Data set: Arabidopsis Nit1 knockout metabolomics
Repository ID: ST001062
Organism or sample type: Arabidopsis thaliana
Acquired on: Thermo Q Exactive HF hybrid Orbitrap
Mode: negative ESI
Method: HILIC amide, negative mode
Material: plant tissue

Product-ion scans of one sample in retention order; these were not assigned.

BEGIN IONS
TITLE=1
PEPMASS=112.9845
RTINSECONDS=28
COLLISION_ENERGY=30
52.970 100
88.495 98
104.987 94
END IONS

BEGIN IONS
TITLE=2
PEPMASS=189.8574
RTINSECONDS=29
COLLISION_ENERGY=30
61.987 18
101.951 3
143.864 100
161.875 46
189.858 15
END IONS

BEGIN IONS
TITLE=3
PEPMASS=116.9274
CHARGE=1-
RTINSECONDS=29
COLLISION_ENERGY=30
73.028 2
98.957 1
99.925 14
116.927 100
END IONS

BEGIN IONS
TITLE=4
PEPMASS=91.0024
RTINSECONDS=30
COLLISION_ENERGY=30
58.333 100
79.761 100
80.122 100
END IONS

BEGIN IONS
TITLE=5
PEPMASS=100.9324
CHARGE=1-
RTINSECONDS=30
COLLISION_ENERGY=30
59.012 2
100.932 100
END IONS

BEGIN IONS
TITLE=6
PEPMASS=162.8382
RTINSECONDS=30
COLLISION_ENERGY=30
61.987 25
162.838 100
END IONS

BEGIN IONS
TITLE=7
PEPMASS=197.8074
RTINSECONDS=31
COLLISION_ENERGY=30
61.987 4
123.901 2
141.912 3
153.899 5
160.841 36
162.838 97
197.807 100
END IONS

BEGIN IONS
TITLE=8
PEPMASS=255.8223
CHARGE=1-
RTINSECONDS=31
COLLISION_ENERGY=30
219.845 100
255.823 4
END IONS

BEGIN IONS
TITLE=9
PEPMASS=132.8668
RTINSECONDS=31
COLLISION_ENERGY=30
71.013 2
86.084 1
96.129 1
115.003 5
132.867 100
END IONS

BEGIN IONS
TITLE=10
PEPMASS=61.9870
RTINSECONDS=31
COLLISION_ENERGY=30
61.987 100
END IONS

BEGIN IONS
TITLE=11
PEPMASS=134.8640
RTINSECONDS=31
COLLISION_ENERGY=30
99.209 1
114.982 1
134.864 100
END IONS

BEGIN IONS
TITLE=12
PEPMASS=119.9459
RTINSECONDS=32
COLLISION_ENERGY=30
57.482 3
61.987 100
74.679 3
END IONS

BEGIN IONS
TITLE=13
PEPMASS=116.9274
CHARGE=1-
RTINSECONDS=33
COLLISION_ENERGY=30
58.013 1
73.028 3
99.925 19
116.927 100
END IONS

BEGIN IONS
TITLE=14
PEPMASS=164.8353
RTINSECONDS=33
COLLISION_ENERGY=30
61.987 7
89.926 1
105.018 1
121.029 7
164.835 100
END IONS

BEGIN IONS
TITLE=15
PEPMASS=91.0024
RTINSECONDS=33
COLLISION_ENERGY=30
51.996 83
60.326 99
73.684 100
END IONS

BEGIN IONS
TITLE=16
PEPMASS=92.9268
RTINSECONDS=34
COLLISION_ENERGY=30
89.256 13
90.485 14
92.927 100
END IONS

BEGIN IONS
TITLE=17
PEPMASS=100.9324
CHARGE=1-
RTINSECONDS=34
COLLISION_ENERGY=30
73.028 1
90.026 1
100.932 100
END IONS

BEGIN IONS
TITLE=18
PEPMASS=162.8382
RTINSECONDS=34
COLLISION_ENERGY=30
61.987 28
162.838 100
END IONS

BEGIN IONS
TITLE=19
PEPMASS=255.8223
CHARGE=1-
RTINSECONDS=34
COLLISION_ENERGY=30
219.845 100
255.822 4
END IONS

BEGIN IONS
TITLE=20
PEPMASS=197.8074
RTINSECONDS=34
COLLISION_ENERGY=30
61.987 4
141.912 3
153.899 3
160.841 40
162.838 100
197.807 97
END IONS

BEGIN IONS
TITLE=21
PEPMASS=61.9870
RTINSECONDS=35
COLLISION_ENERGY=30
61.987 100
END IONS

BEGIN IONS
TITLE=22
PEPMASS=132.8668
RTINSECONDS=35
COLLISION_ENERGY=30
71.012 2
115.003 5
132.867 100
END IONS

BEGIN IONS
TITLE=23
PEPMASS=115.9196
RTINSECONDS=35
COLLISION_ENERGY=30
99.924 16
115.920 100
END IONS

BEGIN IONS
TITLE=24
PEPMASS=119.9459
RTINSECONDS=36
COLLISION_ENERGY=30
61.987 100
89.727 3
119.946 2
END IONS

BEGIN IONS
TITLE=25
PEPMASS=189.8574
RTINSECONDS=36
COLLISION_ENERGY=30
61.987 20
101.951 4
143.864 100
161.875 47
189.857 15
END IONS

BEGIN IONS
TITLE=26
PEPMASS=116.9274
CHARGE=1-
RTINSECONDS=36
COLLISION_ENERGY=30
73.028 1
99.925 17
116.927 100
END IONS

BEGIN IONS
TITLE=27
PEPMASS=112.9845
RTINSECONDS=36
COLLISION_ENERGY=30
61.669 60
68.995 100
81.195 56
END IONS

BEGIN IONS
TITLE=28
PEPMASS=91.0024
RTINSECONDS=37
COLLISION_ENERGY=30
54.298 96
58.223 100
62.661 96
64.219 91
87.448 96
END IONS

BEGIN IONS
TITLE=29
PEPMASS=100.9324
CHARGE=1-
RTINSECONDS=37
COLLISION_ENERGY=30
73.028 1
100.932 100
END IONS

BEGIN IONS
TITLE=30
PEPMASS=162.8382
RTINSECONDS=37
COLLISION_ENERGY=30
61.987 35
162.838 100
END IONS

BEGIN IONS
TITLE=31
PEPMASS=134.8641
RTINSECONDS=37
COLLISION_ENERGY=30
51.271 1
51.362 1
59.376 1
70.649 1
93.127 1
94.193 1
110.278 1
112.474 1
134.864 100
END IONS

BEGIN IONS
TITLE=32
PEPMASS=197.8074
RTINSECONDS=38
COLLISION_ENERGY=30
61.987 3
141.911 3
153.899 3
160.841 31
162.838 79
197.807 100
END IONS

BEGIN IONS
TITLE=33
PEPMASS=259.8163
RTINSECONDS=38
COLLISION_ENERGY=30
221.842 100
221.868 3
223.839 69
259.816 9
END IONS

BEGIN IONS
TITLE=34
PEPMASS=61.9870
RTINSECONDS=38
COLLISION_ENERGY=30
61.987 100
END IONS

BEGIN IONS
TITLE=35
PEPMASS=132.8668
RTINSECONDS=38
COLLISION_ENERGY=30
71.013 2
110.847 2
115.002 6
132.867 100
END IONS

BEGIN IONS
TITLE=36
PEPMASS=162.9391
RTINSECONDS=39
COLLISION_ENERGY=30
61.987 100
118.923 2
END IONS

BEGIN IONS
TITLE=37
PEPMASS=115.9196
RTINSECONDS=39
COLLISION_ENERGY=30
54.882 11
115.920 100
END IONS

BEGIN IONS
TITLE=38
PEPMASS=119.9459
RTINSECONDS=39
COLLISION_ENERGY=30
61.987 100
END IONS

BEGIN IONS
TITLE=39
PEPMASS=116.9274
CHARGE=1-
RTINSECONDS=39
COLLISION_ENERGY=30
73.028 2
99.925 19
116.927 100
END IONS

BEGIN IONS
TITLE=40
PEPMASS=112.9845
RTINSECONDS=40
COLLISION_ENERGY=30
73.363 96
77.030 100
85.028 86
87.740 97
END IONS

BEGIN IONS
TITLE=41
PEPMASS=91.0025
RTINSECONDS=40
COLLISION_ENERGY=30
76.245 100
END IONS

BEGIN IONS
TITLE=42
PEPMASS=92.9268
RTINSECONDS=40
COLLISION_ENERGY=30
50.512 15
53.382 16
58.257 13
79.331 15
92.927 100
END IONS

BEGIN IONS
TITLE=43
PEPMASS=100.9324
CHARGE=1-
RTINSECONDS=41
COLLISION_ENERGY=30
61.084 1
73.028 1
100.932 100
END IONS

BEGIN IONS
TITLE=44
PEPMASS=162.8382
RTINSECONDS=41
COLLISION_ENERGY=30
61.987 30
162.838 100
END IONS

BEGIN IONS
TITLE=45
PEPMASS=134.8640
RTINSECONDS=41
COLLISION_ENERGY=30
125.871 1
134.864 100
END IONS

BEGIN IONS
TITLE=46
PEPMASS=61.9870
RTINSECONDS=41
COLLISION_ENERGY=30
61.987 100
END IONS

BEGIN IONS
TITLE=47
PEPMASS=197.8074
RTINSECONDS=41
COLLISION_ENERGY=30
61.987 3
141.911 4
153.899 4
160.841 35
162.838 90
197.807 100
END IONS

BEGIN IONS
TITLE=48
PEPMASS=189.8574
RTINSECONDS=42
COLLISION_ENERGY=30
61.987 20
101.951 4
143.864 100
161.875 48
189.858 15
END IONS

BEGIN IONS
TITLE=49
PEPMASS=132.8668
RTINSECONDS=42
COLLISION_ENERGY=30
71.013 1
92.033 1
115.003 8
132.867 100
END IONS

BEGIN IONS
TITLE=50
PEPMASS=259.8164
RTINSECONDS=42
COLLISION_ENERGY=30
221.842 100
221.868 3
223.839 66
241.887 2
259.815 8
END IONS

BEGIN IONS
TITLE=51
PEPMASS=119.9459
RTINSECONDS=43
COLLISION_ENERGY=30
55.128 2
61.987 100
62.491 2
62.868 2
63.028 2
END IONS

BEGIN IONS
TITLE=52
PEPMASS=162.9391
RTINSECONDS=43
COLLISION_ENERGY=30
61.987 100
116.919 2
END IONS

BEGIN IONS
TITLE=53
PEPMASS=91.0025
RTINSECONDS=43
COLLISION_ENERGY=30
56.351 100
58.434 100
END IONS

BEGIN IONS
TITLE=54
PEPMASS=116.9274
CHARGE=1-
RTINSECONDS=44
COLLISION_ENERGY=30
66.004 1
73.028 2
99.925 17
116.927 100
END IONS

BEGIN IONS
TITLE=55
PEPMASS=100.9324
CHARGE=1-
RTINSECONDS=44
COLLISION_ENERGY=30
59.013 1
73.028 1
80.060 1
100.932 100
END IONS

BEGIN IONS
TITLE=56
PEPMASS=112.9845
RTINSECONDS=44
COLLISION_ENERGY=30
55.901 82
56.645 78
60.139 68
68.995 100
END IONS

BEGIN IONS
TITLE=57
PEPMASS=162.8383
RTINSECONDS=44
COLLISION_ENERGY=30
61.987 34
108.985 1
116.920 1
162.838 100
END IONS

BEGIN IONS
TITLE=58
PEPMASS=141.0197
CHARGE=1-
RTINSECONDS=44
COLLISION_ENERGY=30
65.013 12
114.009 100
141.019 70
END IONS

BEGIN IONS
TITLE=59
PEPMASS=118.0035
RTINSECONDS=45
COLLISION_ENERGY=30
65.997 9
74.024 3
100.925 4
118.004 100
END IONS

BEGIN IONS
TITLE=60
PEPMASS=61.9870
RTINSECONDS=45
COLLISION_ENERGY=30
61.987 100
END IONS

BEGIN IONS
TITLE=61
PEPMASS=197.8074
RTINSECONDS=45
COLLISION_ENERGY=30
61.987 4
141.912 3
153.899 3
160.841 30
162.838 82
197.808 100
END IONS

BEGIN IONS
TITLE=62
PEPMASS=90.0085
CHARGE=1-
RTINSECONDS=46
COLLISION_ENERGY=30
90.009 100
END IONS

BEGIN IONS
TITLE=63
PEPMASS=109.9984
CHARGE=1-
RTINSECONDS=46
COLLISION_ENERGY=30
64.005 81
80.000 3
109.998 100
END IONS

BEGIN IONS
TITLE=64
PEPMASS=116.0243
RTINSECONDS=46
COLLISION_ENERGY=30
65.013 62
89.013 34
102.982 1
116.024 100
END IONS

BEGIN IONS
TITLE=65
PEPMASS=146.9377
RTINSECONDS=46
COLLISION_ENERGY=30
58.958 4
61.987 100
87.924 6
102.948 19
END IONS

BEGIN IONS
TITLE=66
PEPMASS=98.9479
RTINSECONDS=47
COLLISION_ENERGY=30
82.953 5
98.948 100
END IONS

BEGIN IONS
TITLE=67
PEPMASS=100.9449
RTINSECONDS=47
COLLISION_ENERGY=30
84.950 5
100.945 100
END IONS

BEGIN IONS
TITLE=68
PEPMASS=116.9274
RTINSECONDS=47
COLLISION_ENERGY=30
90.009 42
99.925 16
116.927 100
END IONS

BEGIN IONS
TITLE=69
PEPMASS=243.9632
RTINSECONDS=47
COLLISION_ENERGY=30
98.948 100
END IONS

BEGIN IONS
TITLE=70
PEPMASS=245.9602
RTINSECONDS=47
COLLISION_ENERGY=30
98.948 100
100.945 92
END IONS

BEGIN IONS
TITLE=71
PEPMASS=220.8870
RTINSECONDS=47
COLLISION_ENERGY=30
98.948 100
220.887 6
END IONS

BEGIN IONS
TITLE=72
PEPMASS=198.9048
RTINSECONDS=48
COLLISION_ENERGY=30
98.948 100
END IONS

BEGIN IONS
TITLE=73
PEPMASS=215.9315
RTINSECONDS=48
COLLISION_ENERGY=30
98.948 100
END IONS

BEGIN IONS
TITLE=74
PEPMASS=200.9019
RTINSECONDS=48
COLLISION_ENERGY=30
98.948 91
100.945 100
END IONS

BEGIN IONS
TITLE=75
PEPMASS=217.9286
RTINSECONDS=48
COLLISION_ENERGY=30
98.948 100
100.945 96
END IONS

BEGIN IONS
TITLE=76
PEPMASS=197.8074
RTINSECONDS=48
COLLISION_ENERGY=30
160.841 33
162.838 85
197.808 100
END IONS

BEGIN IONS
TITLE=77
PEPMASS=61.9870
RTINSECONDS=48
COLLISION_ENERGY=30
61.987 100
END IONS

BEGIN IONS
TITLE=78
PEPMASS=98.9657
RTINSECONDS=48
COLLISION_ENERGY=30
82.953 100
END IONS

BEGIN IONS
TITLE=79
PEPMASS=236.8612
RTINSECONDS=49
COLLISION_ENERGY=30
98.948 100
END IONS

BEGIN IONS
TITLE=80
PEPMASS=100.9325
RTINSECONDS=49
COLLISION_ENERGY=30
84.950 100
END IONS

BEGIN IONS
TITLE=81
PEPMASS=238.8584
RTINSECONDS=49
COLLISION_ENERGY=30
98.948 100
100.945 81
116.927 2
END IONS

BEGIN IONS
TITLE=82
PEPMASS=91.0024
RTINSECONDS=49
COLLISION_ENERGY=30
57.113 100
58.778 84
60.972 82
70.012 77
81.327 80
88.910 75
END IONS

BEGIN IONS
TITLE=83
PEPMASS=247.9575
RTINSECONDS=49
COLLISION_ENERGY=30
52.226 3
63.109 3
76.593 3
77.608 3
85.842 4
100.945 100
202.490 4
207.285 3
217.988 6
218.008 3
END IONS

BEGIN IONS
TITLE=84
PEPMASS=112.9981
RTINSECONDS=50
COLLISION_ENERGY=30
55.838 9
65.719 13
68.994 11
78.559 12
85.003 100
112.998 90
END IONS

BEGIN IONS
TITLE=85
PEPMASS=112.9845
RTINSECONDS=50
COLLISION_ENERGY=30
67.081 12
68.995 20
84.998 13
85.003 100
85.026 11
90.891 13
97.859 10
END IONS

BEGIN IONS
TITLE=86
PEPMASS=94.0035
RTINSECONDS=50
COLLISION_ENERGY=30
64.005 45
82.939 2
85.103 2
91.081 2
94.003 100
END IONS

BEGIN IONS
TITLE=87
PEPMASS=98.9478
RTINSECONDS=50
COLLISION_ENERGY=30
82.953 5
98.948 100
END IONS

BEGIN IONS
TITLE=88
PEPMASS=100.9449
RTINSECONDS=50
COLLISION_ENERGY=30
84.950 5
100.945 100
END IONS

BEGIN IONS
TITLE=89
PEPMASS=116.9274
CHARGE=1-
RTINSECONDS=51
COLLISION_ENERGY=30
58.992 1
73.028 3
99.925 18
116.927 100
END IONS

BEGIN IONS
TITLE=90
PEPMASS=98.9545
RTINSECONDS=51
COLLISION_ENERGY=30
82.953 4
98.955 100
END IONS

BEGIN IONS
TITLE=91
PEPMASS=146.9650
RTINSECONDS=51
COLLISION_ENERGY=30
61.987 100
87.925 5
102.947 28
119.080 4
136.138 4
END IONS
